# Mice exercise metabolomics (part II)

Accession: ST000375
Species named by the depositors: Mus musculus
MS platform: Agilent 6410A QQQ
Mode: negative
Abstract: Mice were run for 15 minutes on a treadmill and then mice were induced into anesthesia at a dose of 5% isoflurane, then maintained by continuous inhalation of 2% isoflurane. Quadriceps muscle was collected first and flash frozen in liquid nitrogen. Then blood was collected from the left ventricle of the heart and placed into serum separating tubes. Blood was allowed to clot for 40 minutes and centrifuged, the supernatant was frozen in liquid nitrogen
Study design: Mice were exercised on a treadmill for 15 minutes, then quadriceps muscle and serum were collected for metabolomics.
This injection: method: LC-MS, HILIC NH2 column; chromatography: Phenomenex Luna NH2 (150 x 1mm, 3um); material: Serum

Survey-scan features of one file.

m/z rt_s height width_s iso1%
272.885 67 7.5e2 23 -
233.925 68 1.5e3 17 -
331.105 68 9.7e2 13 -
326.030 69 1.4e3 43 -
235.183 69 1.1e3 44 -
280.984 69 9.8e2 9 -
262.064 69 9.5e2 5 -
233.001 69 8.3e2 21 -
185.154 69 7.6e2 13 -
199.808 70 9.1e2 10 -
314.909 71 8.9e2 53 -
121.032 72 1.3e3 53 -
341.033 72 8.8e2 10 -
287.912 72 8.3e2 23 -
146.029 73 7.3e2 19 -
130.995 74 1.1e3 49 -
241.219 75 9.9e2 49 -
280.989 75 9.3e2 21 -
136.896 76 9.3e2 10 -
209.937 77 1.3e3 30 -
365.033 77 1.1e3 20 -
138.021 77 7.3e2 34 -
234.926 78 1.1e3 30 -
143.110 79 2.2e3 32 -
330.089 79 7.5e2 8 -
256.238 80 2.2e3 49 -
341.037 80 8.4e2 4 -
286.106 80 8.3e2 43 -
253.019 82 7.9e2 30 -
312.910 83 1.7e3 35 -
311.911 84 7.2e2 25 -
257.928 85 9.3e2 13 -
330.084 88 1.2e3 38 -
329.092 88 1.0e3 15 -
347.089 88 7.8e2 6 -
194.908 89 1.5e3 30 -
280.986 89 9.4e2 18 -
177.043 90 1.4e3 46 -
316.065 90 1.1e3 20 -
129.094 90 1.1e3 40 -
418.078 90 8.0e2 31 -
171.141 91 2.1e3 29 -
173.961 91 9.0e2 18 -
174.957 91 8.8e2 47 -
330.976 91 8.6e2 50 -
234.004 91 7.9e2 17 -
1089.239 93 1.1e3 5 105
287.913 93 8.6e2 22 -
227.204 94 1.4e3 51 -
230.988 94 1.1e3 15 -
225.080 94 1.0e3 17 -
180.993 95 1.2e3 35 -
211.066 95 8.3e2 47 -
332.918 95 8.0e2 22 -
880.024 95 7.8e2 49 -
1017.222 96 2.2e3 11 78
1015.225 96 2.0e3 10 99
149.011 96 1.7e3 10 -
1091.243 96 1.5e3 11 85
166.043 96 1.5e3 9 -
91.024 96 1.3e3 9 -
723.144 96 8.4e2 9 -
571.116 96 7.8e2 9 -
645.130 97 1.7e3 9 59
256.241 97 1.7e3 26 -
371.068 97 9.1e2 8 -
1165.261 97 7.8e2 10 62
271.157 98 7.8e2 8 -
162.839 98 7.6e2 5 -
271.087 99 1.7e3 51 -
235.181 99 1.2e3 7 -
262.063 99 8.8e2 26 -
115.079 100 2.2e3 51 -
997.022 101 1.4e3 7 -
389.292 101 9.0e2 6 -
209.069 102 1.4e3 24 -
135.974 102 7.4e2 36 -
502.253 105 1.6e3 9 -
661.371 105 1.6e3 11 -
431.179 105 1.4e3 11 -
543.289 105 1.4e3 7 -
545.289 105 1.1e3 8 -
677.367 105 1.1e3 6 -
691.359 105 1.0e3 9 -
528.278 105 9.6e2 6 -
516.274 105 9.1e2 12 -
504.264 105 8.1e2 11 -
693.351 105 7.3e2 10 -
374.152 106 1.2e3 9 -
372.141 106 1.2e3 9 -
420.153 106 1.0e3 9 -
257.823 106 1.0e3 13 -
809.448 106 9.4e2 8 51
679.364 106 8.7e2 13 -
544.286 106 8.1e2 6 -
432.269 106 7.7e2 15 -
263.060 107 2.1e3 11 -
486.254 107 1.7e3 8 -
195.040 107 1.4e3 13 -
253.025 107 1.3e3 6 -
